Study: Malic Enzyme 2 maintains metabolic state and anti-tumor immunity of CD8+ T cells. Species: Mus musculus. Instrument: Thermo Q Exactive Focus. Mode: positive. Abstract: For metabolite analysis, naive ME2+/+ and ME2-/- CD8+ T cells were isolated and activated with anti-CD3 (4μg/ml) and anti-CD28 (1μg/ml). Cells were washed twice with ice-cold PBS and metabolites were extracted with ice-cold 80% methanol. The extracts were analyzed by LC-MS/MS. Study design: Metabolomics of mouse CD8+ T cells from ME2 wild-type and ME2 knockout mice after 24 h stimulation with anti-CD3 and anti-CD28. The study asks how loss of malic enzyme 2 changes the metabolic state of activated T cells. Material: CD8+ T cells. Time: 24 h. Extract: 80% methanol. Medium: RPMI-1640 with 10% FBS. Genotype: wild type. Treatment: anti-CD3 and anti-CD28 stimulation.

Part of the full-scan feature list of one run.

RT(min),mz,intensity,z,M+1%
9.97,172.152,1.4e5,-,-
9.97,84.044,1.3e5,-,-
9.98,174.014,2.1e6,1,7
9.98,152.032,1.1e6,1,5
9.98,472.035,5.4e5,1,13
9.98,122.081,4.4e5,-,-
9.98,627.088,3.2e5,1,23
9.98,281.074,2.9e5,-,-
9.98,269.044,2.8e5,-,-
9.98,623.060,2.8e5,1,18
9.98,382.997,2.2e5,-,-
9.98,239.001,2.1e5,-,-
9.98,430.161,1.8e5,1,24
9.98,386.124,1.8e5,-,-
9.98,454.081,1.7e5,-,-
9.98,304.261,1.5e5,-,-
9.98,246.028,1.4e5,-,-
9.98,643.062,1.4e5,-,-
9.98,605.093,1.3e5,-,-
9.98,492.037,1.2e5,-,-
9.98,448.064,1.2e5,-,-
9.98,413.266,1.1e5,-,-
10.00,325.038,1.7e6,1,13
10.00,303.056,5.9e5,1,14
10.00,476.063,5.9e5,1,16
10.00,341.012,3.7e5,-,-
10.00,621.070,2.7e5,-,-
10.00,408.308,2.1e5,1,28
10.00,299.028,2.0e5,-,-
10.00,617.042,1.9e5,-,-
10.00,470.046,1.6e5,-,-
10.00,425.990,1.4e5,-,-
10.00,488.009,1.3e5,-,-
10.00,352.321,1.3e5,-,-
10.00,376.298,1.2e5,-,-
10.00,772.095,1.2e5,-,-
10.00,557.013,1.1e5,-,-
10.01,189.988,2.3e5,-,-
10.01,98.071,2.3e5,-,-
10.01,244.079,2.0e5,-,-
10.01,466.018,1.6e5,-,-
10.01,347.020,1.3e5,-,-
10.01,768.067,1.3e5,-,-
10.03,160.076,4.0e5,-,-
10.03,115.087,3.6e5,-,-
10.03,195.996,3.0e5,-,-
10.03,410.016,3.0e5,-,-
10.03,848.292,1.1e5,-,-
10.03,336.326,1.1e5,-,-
10.05,260.075,3.9e5,-,-
10.05,238.093,3.1e5,-,-
10.05,258.991,2.3e5,-,-
10.05,276.049,2.1e5,-,-
10.05,137.069,1.3e5,-,-
10.08,327.090,1.7e5,-,-
10.09,176.066,1.7e6,-,-
10.09,663.454,1.7e5,-,-
10.11,158.154,1.6e6,1,9
10.11,132.104,3.7e5,-,-
10.12,180.102,2.2e5,-,-
10.12,216.058,1.9e5,-,-
10.14,226.180,1.8e5,-,-
10.14,323.062,1.5e5,-,-
10.14,338.163,1.4e5,-,-
10.15,358.368,1.3e5,-,-
10.15,244.191,1.2e5,-,-
10.17,276.181,2.1e5,-,-
10.17,254.963,1.5e5,-,-
10.17,132.099,1.2e5,-,-
10.18,152.118,1.6e5,-,-
10.20,339.345,1.9e5,-,-
10.21,104.992,2.1e6,-,-
10.21,175.058,2.2e5,-,-
10.24,298.137,2.1e5,-,-
10.24,101.107,1.9e5,-,-
10.26,276.155,1.6e5,-,-
10.27,151.087,1.5e5,-,-
10.29,169.986,9.9e5,-,-
10.30,138.103,3.7e5,-,-
10.30,198.087,3.4e5,1,13
10.32,160.076,4.8e5,1,11
10.32,107.967,2.3e5,-,-
10.33,247.167,2.2e5,-,-
10.35,107.049,2.6e5,-,-
10.38,119.090,6.2e5,-,-
10.39,144.982,7.6e5,-,-
10.39,119.086,1.1e5,-,-
10.44,149.023,6.6e5,-,-
10.44,118.088,2.7e5,-,-
10.46,190.097,2.1e5,-,-
10.47,158.154,9.9e5,1,11
10.52,166.086,1.5e5,-,-
10.53,125.107,1.4e5,-,-
10.55,176.066,2.4e6,1,6
10.55,203.053,1.2e6,-,-
10.55,219.027,3.5e5,-,-
10.56,74.096,2.4e6,1,5
10.56,128.082,2.9e5,-,-
10.56,252.052,1.7e5,-,-
10.56,258.069,1.4e5,-,-
10.58,100.112,5.6e5,1,10
10.58,192.040,2.2e5,-,-
10.58,194.102,1.8e5,-,-
10.58,293.078,1.8e5,-,-
10.58,292.044,1.4e5,-,-
10.58,236.074,1.4e5,-,-
10.58,205.068,1.3e5,-,-
10.59,185.165,1.9e6,1,12
10.59,334.055,2.7e5,-,-
10.59,199.180,2.6e5,-,-
10.59,248.080,2.5e5,-,-
10.59,87.092,1.9e5,-,-
10.61,150.058,7.0e5,-,-
10.61,230.070,3.8e5,1,10
10.61,271.096,2.4e5,-,-
10.62,270.062,2.5e5,-,-
10.62,155.118,1.7e5,-,-
10.62,139.998,1.1e5,-,-
10.65,158.118,1.1e6,1,10
10.65,180.099,2.2e5,-,-
10.67,117.102,2.2e5,-,-
10.70,98.975,1.9e6,-,-
10.70,240.121,1.2e5,-,-
10.71,147.076,1.0e6,1,6
10.73,88.087,1.2e5,-,-
10.74,90.526,2.3e5,-,-
10.74,140.118,1.9e5,-,-
10.74,123.092,1.5e5,-,-
10.76,159.113,1.6e5,-,-
10.79,167.048,4.8e5,-,-
10.79,112.978,4.1e5,-,-
10.79,172.980,1.5e5,-,-
10.79,102.034,1.5e5,-,-
10.81,142.035,1.7e6,-,-
10.81,198.989,1.1e6,-,-
10.81,176.139,6.8e5,1,9
10.81,426.988,2.8e5,-,-
10.81,185.021,2.8e5,-,-
10.81,179.035,2.3e5,-,-
10.81,202.969,1.7e5,-,-
10.81,248.966,1.5e5,-,-
10.81,140.006,1.4e5,-,-
10.82,420.971,5.0e5,1,15
10.82,144.032,3.3e5,-,-
10.82,237.010,1.2e5,-,-
10.82,339.018,1.2e5,-,-
10.82,181.033,1.2e5,-,-
10.84,268.998,8.8e5,-,-
10.84,247.004,6.0e5,1,13
10.84,278.955,3.3e5,-,-
10.84,316.001,2.0e5,-,-
10.84,120.966,1.4e5,-,-
10.84,184.003,1.4e5,-,-
10.84,356.978,1.2e5,-,-
10.84,206.027,1.2e5,-,-
10.85,140.068,2.3e6,-,-
10.85,186.995,1.7e6,1,6
10.85,344.985,1.4e6,1,10
10.85,222.005,9.1e5,-,-
10.85,338.968,7.8e5,1,11
10.85,297.991,7.6e5,1,11
10.85,120.102,4.7e5,-,-
10.85,154.005,4.5e5,-,-
10.85,143.995,4.1e5,-,-
10.85,274.975,3.1e5,-,-
10.85,502.974,2.9e5,-,-
10.85,329.007,2.5e5,-,-
10.85,282.013,2.4e5,-,-
10.85,256.965,2.4e5,-,-
10.85,360.958,2.3e5,-,-
10.85,198.044,2.3e5,-,-
10.85,300.024,2.3e5,-,-
10.85,162.005,2.2e5,-,-
10.85,330.969,2.2e5,-,-
10.85,90.977,2.0e5,-,-
10.85,284.972,1.9e5,-,-
10.85,254.983,1.9e5,-,-
10.85,404.993,1.6e5,-,-
10.85,183.011,1.3e5,-,-
10.85,134.996,1.3e5,-,-
10.85,379.994,1.2e5,-,-
10.85,496.957,1.1e5,-,-
10.85,304.008,1.1e5,-,-
10.87,200.023,2.3e6,1,7
10.87,158.165,1.8e6,1,9
10.87,150.058,1.3e6,-,-
10.87,169.986,8.4e5,-,-
10.87,116.986,7.4e5,-,-
10.87,146.165,6.9e5,-,-
10.87,124.024,6.0e5,-,-
10.87,166.052,4.1e5,-,-
10.87,156.150,4.0e5,-,-
10.87,143.036,2.4e5,-,-
10.87,183.061,2.4e5,-,-
10.87,322.990,2.0e5,-,-
10.87,202.056,1.9e5,-,-
10.87,146.118,1.4e5,-,-
10.88,120.102,1.1e6,-,-
10.88,200.176,4.7e5,1,14
10.88,133.032,3.5e5,-,-
